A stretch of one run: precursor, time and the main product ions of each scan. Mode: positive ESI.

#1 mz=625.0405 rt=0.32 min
331.955:24 393.971:34 413.974:20 415.974:24 455.987:32 475.993:37 477.989:55 540.006:151 541.008:37 558.016:42 622.029:999 623.031:351

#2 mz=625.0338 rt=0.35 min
393.970:37 413.978:20 415.972:22 455.986:29 475.993:45 477.987:55 540.006:144 541.008:42 558.017:52 622.029:999 623.031:307

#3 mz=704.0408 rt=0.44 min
135.002:68 140.069:64 197.939:70 268.959:60 435.980:79 464.555:77 466.934:95 550.883:96 582.025:67 602.017:79 644.013:999 645.016:101 659.978:72 685.988:78

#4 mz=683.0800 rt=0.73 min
133.028:32 167.026:32 409.995:34 412.004:27 494.875:27 517.975:29 540.008:164 541.045:30 602.046:29 621.938:41 622.031:999 623.033:200 624.033:91 641.003:33

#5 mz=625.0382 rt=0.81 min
331.956:24 393.970:34 413.978:29 415.973:25 455.988:39 475.993:39 477.993:53 540.006:133 541.008:30 558.017:42 622.029:999 623.031:333

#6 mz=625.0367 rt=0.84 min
331.955:26 393.971:32 413.976:29 455.990:31 475.994:46 477.990:54 540.006:160 541.008:40 558.016:46 622.029:999 623.033:361

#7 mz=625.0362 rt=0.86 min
331.953:22 393.970:36 413.976:35 415.972:24 455.988:35 475.994:38 477.988:50 540.006:141 541.008:31 558.018:56 622.029:999 623.032:376

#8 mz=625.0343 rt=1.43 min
331.956:25 393.969:33 455.987:28 475.992:33 477.990:53 540.007:133 541.011:38 558.015:48 622.029:999 623.032:325

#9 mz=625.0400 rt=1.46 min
331.953:22 393.971:42 413.978:28 455.987:35 475.995:44 477.989:65 540.006:143 541.008:39 558.016:56 622.029:999 623.032:346

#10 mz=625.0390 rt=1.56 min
331.954:24 393.971:41 413.978:26 455.985:33 475.992:33 477.990:61 540.006:132 541.010:40 558.015:48 622.029:999 623.033:336

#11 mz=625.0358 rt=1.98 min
331.953:21 393.971:37 413.977:23 455.984:29 475.993:35 477.992:59 540.006:138 541.010:42 558.016:47 622.029:999 623.032:331

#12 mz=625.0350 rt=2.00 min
331.954:21 393.969:35 415.973:21 455.986:26 475.994:29 477.989:49 540.006:132 541.009:43 558.015:43 622.029:999 623.031:324

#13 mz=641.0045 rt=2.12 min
225.969:493 314.855:602 404.944:518 513.108:470 518.017:668 525.817:470 540.021:518 561.987:481 602.028:999 603.065:572

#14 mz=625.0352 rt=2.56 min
331.954:24 393.970:32 413.977:22 415.969:26 455.989:27 475.994:33 477.989:56 540.006:144 541.010:40 558.018:39 622.029:999 623.032:322

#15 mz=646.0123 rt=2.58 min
161.032:57 233.166:56 242.980:51 374.985:45 384.879:46 390.906:57 454.995:47 481.004:55 555.539:49 578.862:54 602.028:45 644.007:999 646.008:50

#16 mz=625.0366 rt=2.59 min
331.951:20 393.970:40 415.973:26 455.987:34 475.995:37 477.991:53 540.005:140 541.010:27 558.016:50 622.029:999 623.032:354

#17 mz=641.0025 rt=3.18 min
151.002:148 161.013:151 281.035:170 391.808:165 455.974:148 460.045:145 460.869:145 520.151:173 525.096:183 531.196:182 544.923:172 602.021:999 603.055:215 604.037:219

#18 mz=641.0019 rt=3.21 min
252.035:226 317.991:206 354.032:221 378.931:198 380.929:185 466.916:200 490.908:185 519.186:189 524.973:219 540.006:385 589.978:193 599.946:189 602.022:999 603.018:466

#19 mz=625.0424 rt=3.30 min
331.954:24 393.970:38 413.978:25 415.975:24 455.989:25 475.995:31 477.989:64 540.007:140 541.008:35 558.019:49 622.029:999 623.032:352

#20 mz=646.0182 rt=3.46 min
124.960:45 134.021:42 221.105:38 257.009:42 321.917:44 400.886:41 423.947:55 440.057:39 455.995:38 555.908:41 574.228:59 622.023:54 623.047:83 644.009:999

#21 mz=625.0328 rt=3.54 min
393.970:35 413.977:20 415.974:22 455.989:31 475.994:33 477.990:46 540.006:131 541.009:33 558.017:42 622.029:999 623.032:328

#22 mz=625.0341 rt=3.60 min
393.973:34 455.989:30 475.994:35 477.989:55 540.007:134 541.012:39 558.017:39 622.029:999 623.032:307

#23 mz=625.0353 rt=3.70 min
331.952:24 351.962:21 393.971:41 413.976:27 415.973:25 455.986:30 475.993:33 477.989:62 540.005:145 541.008:38 558.016:49 622.029:999 623.032:344

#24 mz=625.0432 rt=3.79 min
393.968:37 413.977:23 455.985:32 475.995:36 477.991:69 540.006:135 541.007:36 558.016:38 622.029:999 623.031:354

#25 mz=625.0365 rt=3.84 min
331.954:30 351.963:23 393.971:31 413.977:23 415.972:20 455.986:27 475.996:36 477.989:48 540.006:127 541.008:32 558.017:43 559.020:23 622.028:999 623.031:341

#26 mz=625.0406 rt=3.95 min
331.955:22 393.970:42 415.974:22 455.989:26 475.993:47 477.989:48 540.006:144 541.011:33 558.019:46 622.028:999 623.031:345

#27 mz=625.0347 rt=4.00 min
393.970:41 413.977:27 415.976:22 455.988:33 475.994:36 477.991:53 540.005:143 541.009:31 558.016:47 622.029:999 623.033:337

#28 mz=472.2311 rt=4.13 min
153.016:41 161.008:46 175.028:51 182.095:370 183.101:999 183.168:42 184.106:180 193.041:49 209.040:58 209.082:58 258.978:69 308.999:51 352.912:45 413.279:43

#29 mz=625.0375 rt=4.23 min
331.953:23 393.968:37 413.978:27 415.973:21 455.988:34 475.992:29 477.989:50 540.005:141 541.010:43 558.017:58 622.029:999 623.032:337

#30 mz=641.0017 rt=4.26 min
120.079:121 167.024:179 269.030:123 309.985:161 402.973:122 411.937:147 465.758:151 511.531:140 511.948:122 522.004:128 563.928:128 582.011:133 602.020:999 622.018:153

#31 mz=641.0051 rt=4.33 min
285.124:115 342.871:173 372.892:166 415.984:197 443.902:130 459.997:118 476.826:148 538.024:164 552.938:128 594.038:118 602.027:999 603.011:158 604.027:134 622.020:132

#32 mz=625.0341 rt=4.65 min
331.953:21 393.970:38 413.976:27 455.990:30 475.993:34 477.988:50 540.006:149 541.009:33 558.018:44 622.028:999 623.032:334

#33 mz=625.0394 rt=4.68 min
331.953:24 393.971:29 413.979:23 455.986:30 475.995:34 477.991:55 540.007:133 541.009:32 558.016:54 622.029:999 623.032:375

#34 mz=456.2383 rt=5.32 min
129.019:28 166.929:24 182.096:391 183.102:999 184.107:177 185.110:31 223.017:25 247.046:27 268.126:26 289.999:24 301.955:35 359.251:28 374.008:24 442.152:29

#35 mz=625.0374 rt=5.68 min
351.959:24 393.970:28 413.981:26 455.987:28 475.992:29 477.991:67 540.007:142 541.009:36 558.020:47 622.029:999 623.031:362

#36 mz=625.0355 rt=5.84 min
393.969:44 413.979:23 415.972:27 455.986:25 475.995:38 477.991:52 540.007:141 541.009:24 558.017:37 622.029:999 623.032:316

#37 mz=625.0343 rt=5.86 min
393.969:27 413.980:21 455.988:31 475.992:34 477.990:55 540.006:143 541.010:31 558.016:50 622.029:999 623.032:321

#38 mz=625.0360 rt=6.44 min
331.955:25 393.973:34 413.975:27 415.973:26 455.988:28 475.991:34 477.988:59 540.004:128 541.008:47 558.016:46 622.029:999 623.032:340

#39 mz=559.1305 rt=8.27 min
137.921:75 225.059:155 227.038:73 268.994:80 285.009:77 299.060:93 300.068:80 301.061:147 357.066:71 358.068:80 359.064:102 494.089:75 505.673:85 559.130:999

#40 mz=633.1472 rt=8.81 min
223.061:175 224.065:115 226.038:105 287.007:90 300.059:179 301.053:127 343.012:82 355.074:154 356.068:131 357.072:251 358.062:169 361.028:87 375.085:162 633.148:999

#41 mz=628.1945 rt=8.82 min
167.055:138 223.064:520 224.064:118 225.044:461 285.011:340 299.062:763 300.064:182 303.022:199 355.072:999 356.073:359 359.029:220 371.101:202 372.103:118 373.079:173

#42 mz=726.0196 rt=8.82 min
115.081:364 117.091:853 233.179:742 261.859:406 324.943:378 375.233:337 389.246:767 447.298:999 467.721:458 561.365:368 563.402:434 621.427:677 679.467:808 708.696:402

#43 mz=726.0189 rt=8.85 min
117.092:999 175.036:837 175.131:390 227.008:394 313.199:383 336.857:503 357.223:355 389.267:471 407.298:383 447.300:422 505.765:401 556.100:373 563.373:718 679.454:890

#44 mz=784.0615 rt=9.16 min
115.076:392 117.090:454 138.052:428 175.127:430 313.192:770 389.247:550 447.286:674 505.332:999 563.377:640 564.384:409 621.411:784 679.467:368 737.521:361 738.506:313

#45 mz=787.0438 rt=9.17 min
117.090:86 233.174:70 389.247:85 441.278:48 447.289:116 503.310:58 505.331:103 563.374:159 621.421:71 622.428:76 641.425:50 679.459:67 785.532:67 787.036:999

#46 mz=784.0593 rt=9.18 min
117.094:780 146.015:377 157.121:389 175.133:999 291.211:425 313.199:377 389.249:422 447.293:793 505.330:463 563.382:655 621.423:532 680.460:482 737.498:358 738.508:344

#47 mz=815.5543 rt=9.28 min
175.136:191 233.177:130 244.171:117 255.155:105 387.252:95 447.284:108 448.287:130 505.340:169 506.359:101 621.427:130 679.465:134 795.539:102 796.546:106 815.556:999

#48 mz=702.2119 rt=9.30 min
223.064:287 225.046:290 281.052:134 285.011:328 299.062:802 300.061:171 341.020:174 355.071:999 356.070:500 359.032:450 360.029:172 371.099:189 429.091:317 430.090:180

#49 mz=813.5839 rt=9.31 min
117.092:823 157.125:821 175.130:650 215.171:566 233.171:706 371.241:420 389.260:513 447.291:544 505.333:999 552.531:628 563.385:744 621.418:668 679.467:952 737.505:815

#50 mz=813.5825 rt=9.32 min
115.074:438 117.092:790 175.131:511 389.250:533 447.288:999 505.338:878 563.380:859 564.376:403 621.417:556 679.462:949 680.465:410 737.511:667 738.507:454 795.540:722

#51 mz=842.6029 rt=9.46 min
99.081:324 175.130:557 186.121:300 233.174:525 331.208:419 389.252:715 447.296:570 505.335:487 621.442:303 679.459:999 680.470:341 737.502:293 738.503:330 795.539:379

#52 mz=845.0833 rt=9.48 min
117.097:44 175.135:49 186.126:48 233.176:44 389.251:63 447.291:102 505.333:181 506.333:46 563.372:71 621.424:84 679.465:85 737.505:89 795.548:86 845.082:999

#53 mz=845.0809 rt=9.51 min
99.082:66 175.134:53 233.177:72 447.291:86 505.325:55 506.342:72 563.375:100 564.390:59 621.425:66 622.430:57 679.461:69 737.494:84 795.537:92 845.083:999

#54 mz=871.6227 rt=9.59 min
115.075:366 117.091:549 157.121:260 175.133:999 233.175:541 389.254:418 447.290:408 505.340:346 563.377:331 621.410:348 622.416:269 679.464:311 737.489:330 869.593:287

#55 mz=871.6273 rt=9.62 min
99.081:555 115.076:450 117.091:815 175.134:940 233.177:771 291.214:556 447.290:863 505.333:897 563.377:545 621.417:999 679.453:671 737.497:535 795.545:443 869.338:439

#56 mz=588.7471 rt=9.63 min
115.078:249 139.069:394 233.178:251 331.207:285 371.238:640 380.245:301 389.250:659 447.290:999 448.287:418 496.333:301 505.328:389 558.020:311 563.383:617 583.391:337

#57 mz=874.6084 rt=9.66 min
117.091:659 157.123:220 175.133:592 233.178:330 371.241:208 447.294:280 505.332:237 563.378:245 621.418:242 679.461:301 680.462:200 737.497:262 853.586:176 874.599:999

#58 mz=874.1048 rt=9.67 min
117.091:195 157.122:145 175.132:281 233.173:466 389.249:238 447.294:137 448.303:113 505.334:143 563.378:200 621.420:164 679.458:210 737.505:140 853.584:165 874.106:999

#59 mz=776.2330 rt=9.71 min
149.049:168 167.052:199 223.066:317 225.042:234 285.009:215 299.064:672 303.025:190 355.070:999 356.068:473 357.067:252 359.028:426 360.028:256 371.100:477 429.091:403

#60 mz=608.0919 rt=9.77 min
157.120:232 174.070:240 256.126:224 331.208:399 389.258:859 390.248:212 438.293:566 447.300:983 449.296:224 469.312:214 503.320:299 505.332:999 563.380:751 603.409:291

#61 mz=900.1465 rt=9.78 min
157.124:427 175.133:556 233.173:358 389.253:588 447.292:964 448.294:490 505.340:847 506.334:369 563.379:582 621.418:999 679.464:637 737.502:675 795.546:447 853.590:406

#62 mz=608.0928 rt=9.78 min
197.109:276 255.156:401 331.212:380 380.242:279 389.249:829 390.251:265 409.271:618 430.277:269 447.293:915 448.299:319 467.812:562 505.337:890 563.380:999 564.386:347

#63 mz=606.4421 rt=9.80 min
117.094:511 175.132:358 233.176:330 371.246:376 389.252:508 447.292:691 448.296:346 467.310:607 496.325:323 496.842:286 505.340:999 525.850:359 563.383:313 604.412:301

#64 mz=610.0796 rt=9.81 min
331.209:256 371.241:178 380.244:178 387.235:146 389.251:318 390.252:158 409.265:218 447.302:255 467.313:260 467.797:198 505.336:268 563.381:194 603.404:235 610.080:999

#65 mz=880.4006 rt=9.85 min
117.090:776 157.124:366 175.133:999 233.174:933 291.217:530 447.300:366 496.831:421 505.336:378 621.417:476 641.432:429 679.462:733 737.497:461 795.550:478 853.584:363

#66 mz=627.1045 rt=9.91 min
117.091:594 331.211:376 389.256:556 409.252:339 409.765:334 438.290:492 447.301:751 496.338:376 496.830:319 505.335:434 525.856:350 563.375:614 621.419:683 624.029:999

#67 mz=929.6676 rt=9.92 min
157.126:488 175.134:629 233.175:701 313.202:511 447.286:514 487.323:343 505.332:848 563.381:348 621.420:571 679.462:761 737.497:895 795.549:999 853.586:370 911.628:314

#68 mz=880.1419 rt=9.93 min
117.091:478 175.132:616 186.123:466 233.175:999 291.217:290 505.331:561 554.368:286 563.380:320 583.390:397 621.418:321 641.434:319 679.460:395 737.503:324 853.588:365

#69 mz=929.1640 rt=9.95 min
99.080:473 117.088:348 233.175:679 389.254:476 505.339:772 563.376:595 621.426:999 622.419:395 679.459:805 737.499:914 795.526:403 853.583:384 884.354:516 911.641:352

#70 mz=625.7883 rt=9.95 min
447.292:90 467.304:41 477.991:45 478.990:47 505.335:79 540.007:70 541.008:78 559.027:40 563.383:45 621.419:75 622.030:281 622.419:39 623.033:999 624.032:140

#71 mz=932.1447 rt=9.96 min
389.252:123 447.295:145 450.295:86 505.336:190 563.372:203 621.423:166 622.439:106 679.462:211 737.497:160 738.501:108 795.542:98 911.619:90 912.639:98 932.144:999

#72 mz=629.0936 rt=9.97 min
117.093:83 175.134:98 331.208:96 380.240:105 389.255:210 438.282:109 447.293:182 448.300:163 505.339:261 506.342:85 563.373:151 621.424:84 622.425:110 629.094:999

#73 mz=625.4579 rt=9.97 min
371.240:24 393.968:42 414.961:21 415.971:20 447.291:54 477.983:37 505.333:26 540.006:101 541.013:34 558.018:43 563.384:34 621.408:35 622.029:999 623.032:459

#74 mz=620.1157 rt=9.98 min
289.947:70 291.934:65 331.954:116 351.955:61 352.940:67 393.970:238 413.978:128 415.974:88 455.987:188 475.993:157 477.988:391 540.005:999 541.010:122 558.017:385

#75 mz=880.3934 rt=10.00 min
115.074:528 117.091:874 175.133:999 233.173:991 291.214:709 409.264:508 447.294:507 496.331:590 505.335:651 563.383:623 612.915:576 621.416:641 641.433:558 679.461:501

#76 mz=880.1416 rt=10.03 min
117.090:999 175.132:920 186.123:622 233.175:604 291.217:442 525.350:495 525.853:452 554.369:460 563.377:394 583.398:580 641.437:567 679.457:739 795.541:443 853.586:569

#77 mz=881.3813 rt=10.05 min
115.075:534 117.090:588 175.135:449 233.174:999 291.216:344 389.254:330 467.309:292 496.831:357 532.018:306 563.372:494 679.467:349 737.503:338 757.517:371 853.590:422

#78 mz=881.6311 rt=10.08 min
117.090:506 157.121:381 175.131:925 186.124:557 233.172:999 291.213:375 493.331:470 505.334:490 554.371:475 583.386:431 612.414:442 679.461:542 795.540:570 853.580:467

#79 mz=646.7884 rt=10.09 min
331.208:343 380.243:633 389.253:494 409.266:442 438.288:400 447.295:871 467.309:333 496.334:434 496.843:324 505.341:594 525.352:336 563.379:999 621.412:772 622.414:291

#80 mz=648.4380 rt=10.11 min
175.133:114 313.201:97 409.263:121 438.287:82 438.789:76 447.290:250 448.292:82 505.338:158 506.340:79 563.373:222 564.375:79 621.420:151 622.420:91 648.440:999

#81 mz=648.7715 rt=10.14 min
255.161:148 371.250:144 380.244:135 389.249:290 409.268:186 430.293:131 438.285:183 447.292:452 467.309:125 496.332:176 505.336:240 564.374:149 621.410:265 648.777:999

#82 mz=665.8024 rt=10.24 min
134.024:397 136.060:627 157.121:410 233.178:411 380.243:373 389.251:771 409.265:533 438.283:439 438.785:344 447.290:999 496.824:352 505.336:767 563.379:878 621.427:727

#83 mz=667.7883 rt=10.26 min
351.224:74 380.747:73 389.252:98 409.269:120 438.286:139 447.289:128 467.311:177 496.827:96 505.332:123 554.366:91 563.371:85 621.417:188 622.430:93 667.785:999

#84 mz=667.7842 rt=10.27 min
132.986:97 284.816:83 331.211:73 351.227:74 380.246:74 389.250:213 447.292:196 467.307:124 467.808:94 505.338:115 563.377:104 621.415:148 622.412:98 667.787:999

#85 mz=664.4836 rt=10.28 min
87.046:268 136.062:620 233.174:447 313.200:378 371.248:309 380.242:307 389.252:604 438.284:388 447.288:999 505.334:589 563.376:735 564.381:431 621.413:869 622.017:294

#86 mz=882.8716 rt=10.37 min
117.091:862 175.132:999 233.174:948 447.298:546 467.308:702 467.810:543 505.333:558 563.380:696 621.422:613 641.932:606 679.462:559 757.519:558 795.542:755 853.582:624

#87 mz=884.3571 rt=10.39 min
115.075:415 117.090:999 175.133:562 233.176:530 505.333:505 525.352:497 563.371:431 583.392:478 612.408:571 670.453:567 737.498:525 795.539:482 853.580:433 884.357:947

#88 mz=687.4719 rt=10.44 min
389.247:183 409.264:182 438.283:339 438.791:135 447.291:314 467.809:172 496.331:133 505.331:162 525.349:144 563.376:150 621.413:264 679.457:229 680.466:193 687.467:999

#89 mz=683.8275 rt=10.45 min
117.091:790 313.199:346 389.253:999 438.284:442 447.294:632 448.298:333 467.303:433 496.327:288 505.333:714 506.348:294 563.380:399 621.415:818 679.457:455 680.476:280

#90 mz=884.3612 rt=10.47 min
175.133:858 233.173:450 409.263:564 447.291:467 496.335:513 513.004:456 532.362:434 583.388:507 612.412:898 612.916:510 641.431:428 699.468:686 699.979:428 884.363:999

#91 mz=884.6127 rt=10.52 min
175.133:538 233.174:537 447.294:560 467.309:772 532.018:550 554.371:999 583.898:610 621.413:698 670.455:746 679.459:722 757.513:750 795.539:573 853.585:538 884.612:686

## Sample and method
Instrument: impact
Run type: blank
Method: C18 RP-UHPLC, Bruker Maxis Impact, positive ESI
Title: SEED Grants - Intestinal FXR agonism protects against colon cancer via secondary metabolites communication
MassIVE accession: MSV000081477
